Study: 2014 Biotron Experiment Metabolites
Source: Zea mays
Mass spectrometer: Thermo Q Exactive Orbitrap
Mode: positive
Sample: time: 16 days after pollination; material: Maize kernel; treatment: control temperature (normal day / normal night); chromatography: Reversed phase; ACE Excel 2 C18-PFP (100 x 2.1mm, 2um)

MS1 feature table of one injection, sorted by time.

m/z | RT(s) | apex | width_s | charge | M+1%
102.0241 | 539 | 2.4e5 | 2 | - | -
245.1382 | 540 | 8.9e4 | 4 | - | -
99.0560 | 540 | 7.2e5 | 5 | - | -
89.5073 | 541 | 1.1e6 | 5 | - | -
102.0124 | 541 | 1.3e5 | 7 | - | -
91.0282 | 541 | 5.6e5 | 6 | - | -
73.5324 | 542 | 1.5e5 | 7 | - | -
83.5176 | 542 | 1.3e5 | 5 | - | -
253.1777 | 543 | 1.3e5 | 4 | 1 | 15
239.0891 | 543 | 1.3e6 | 4 | 1 | 11
102.5332 | 543 | 8.4e5 | 260 | - | -
217.1074 | 543 | 3.2e5 | 5 | - | -
169.0574 | 543 | 1.7e5 | 4 | - | -
123.5507 | 544 | 9.3e4 | 23 | - | -
91.0252 | 544 | 9.1e4 | 4 | - | -
109.5222 | 544 | 5.4e5 | 313 | - | -
73.5323 | 544 | 1.5e5 | 1 | - | -
109.0230 | 545 | 8.5e5 | 249 | - | -
206.1151 | 545 | 3.6e5 | 4 | 1 | 13
70.0131 | 545 | 2.9e5 | 1 | - | -
184.1333 | 545 | 2.5e5 | 4 | 1 | 10
331.2093 | 545 | 1.4e5 | 7 | - | -
112.0184 | 545 | 1.1e6 | 275 | - | -
89.5045 | 545 | 9.4e4 | 2 | - | -
70.0131 | 546 | 3.0e5 | 1 | - | -
129.1278 | 547 | 2.2e5 | 8 | - | -
210.0785 | 547 | 1.4e5 | 4 | 2 | 29
321.1309 | 547 | 3.3e5 | 4 | 1 | 19
299.1494 | 547 | 1.6e5 | 4 | 1 | 21
81.5184 | 548 | 4.4e5 | 4 | - | -
99.0145 | 548 | 1.4e5 | 21 | - | -
83.5176 | 548 | 1.3e5 | 3 | - | -
70.0132 | 549 | 3.0e5 | 3 | - | -
111.5223 | 549 | 2.5e5 | 260 | - | -
221.6093 | 550 | 9.3e4 | 6 | - | -
99.0559 | 551 | 7.0e5 | 7 | - | -
91.0282 | 551 | 5.0e5 | 5 | - | -
83.5176 | 551 | 1.1e5 | 2 | - | -
89.5072 | 551 | 1.1e6 | 4 | - | -
73.5324 | 551 | 1.6e5 | 8 | - | -
123.5466 | 552 | 9.0e4 | 1 | - | -
70.0132 | 552 | 2.9e5 | 2 | - | -
145.1225 | 552 | 9.4e4 | 10 | - | -
227.5909 | 553 | 2.3e5 | 4 | - | -
217.9985 | 553 | 1.1e5 | 151 | - | -
70.0132 | 554 | 2.9e5 | 1 | - | -
174.9991 | 554 | 1.3e5 | 95 | - | -
195.1381 | 554 | 1.0e5 | 4 | - | -
91.0282 | 555 | 4.8e5 | 11 | - | -
90.5075 | 555 | 1.5e5 | 2 | - | -
83.5176 | 555 | 1.3e5 | 4 | - | -
89.5072 | 556 | 1.1e6 | 4 | - | -
70.0132 | 556 | 3.0e5 | 2 | - | -
73.5324 | 556 | 1.2e5 | 7 | - | -
225.0757 | 557 | 7.3e5 | 4 | 1 | 10
207.0653 | 557 | 2.2e5 | 4 | 1 | 14
193.5550 | 558 | 1.7e5 | 4 | 2 | 16
173.0415 | 558 | 1.0e5 | 3 | - | -
102.0130 | 558 | 1.5e5 | 9 | - | -
70.0132 | 558 | 2.8e5 | 3 | - | -
224.0119 | 558 | 1.1e5 | 245 | - | -
89.5072 | 559 | 1.1e6 | 2 | - | -
123.5507 | 559 | 9.5e4 | 18 | - | -
83.5176 | 560 | 1.4e5 | 5 | - | -
127.1120 | 560 | 9.1e4 | 9 | - | -
70.0131 | 560 | 2.7e5 | 3 | - | -
269.1358 | 560 | 1.9e5 | 14 | 1 | 18
175.5732 | 560 | 2.7e5 | 5 | 2 | 18
199.1305 | 560 | 1.3e5 | 4 | - | -
155.0598 | 561 | 6.5e5 | 4 | 2 | 16
188.5629 | 561 | 1.3e5 | 4 | 2 | 22
123.0554 | 561 | 9.4e4 | 9 | - | -
208.1310 | 561 | 3.1e5 | 12 | - | -
89.5072 | 562 | 9.9e5 | 2 | - | -
102.0233 | 562 | 2.8e5 | 5 | - | -
104.5325 | 562 | 1.3e5 | 18 | - | -
70.0131 | 562 | 3.0e5 | 2 | - | -
102.0064 | 563 | 2.4e5 | 9 | - | -
90.5074 | 563 | 1.6e5 | 8 | - | -
83.5176 | 563 | 1.2e5 | 4 | - | -
89.5072 | 564 | 1.1e6 | 2 | - | -
102.0456 | 564 | 2.6e5 | 3 | - | -
186.1488 | 564 | 2.1e5 | 12 | - | -
106.0294 | 564 | 1.7e5 | 195 | - | -
73.5324 | 565 | 1.4e5 | 7 | - | -
89.5072 | 565 | 1.0e6 | 3 | - | -
102.0562 | 565 | 1.0e5 | 8 | - | -
82.0198 | 566 | 9.0e4 | 7 | - | -
83.5175 | 566 | 1.3e5 | 2 | - | -
123.0463 | 567 | 3.6e5 | 215 | - | -
114.5588 | 567 | 1.6e5 | 6 | - | -
122.5839 | 567 | 8.7e4 | 18 | - | -
83.5174 | 568 | 1.3e5 | 1 | - | -
89.5072 | 568 | 1.0e6 | 2 | - | -
91.0282 | 568 | 4.8e5 | 6 | - | -
109.0424 | 568 | 1.2e5 | 134 | - | -
183.0784 | 568 | 1.2e5 | 4 | - | -
123.0554 | 568 | 8.8e4 | 4 | - | -
91.0282 | 569 | 4.5e5 | 3 | - | -
82.0229 | 569 | 3.8e5 | 13 | - | -
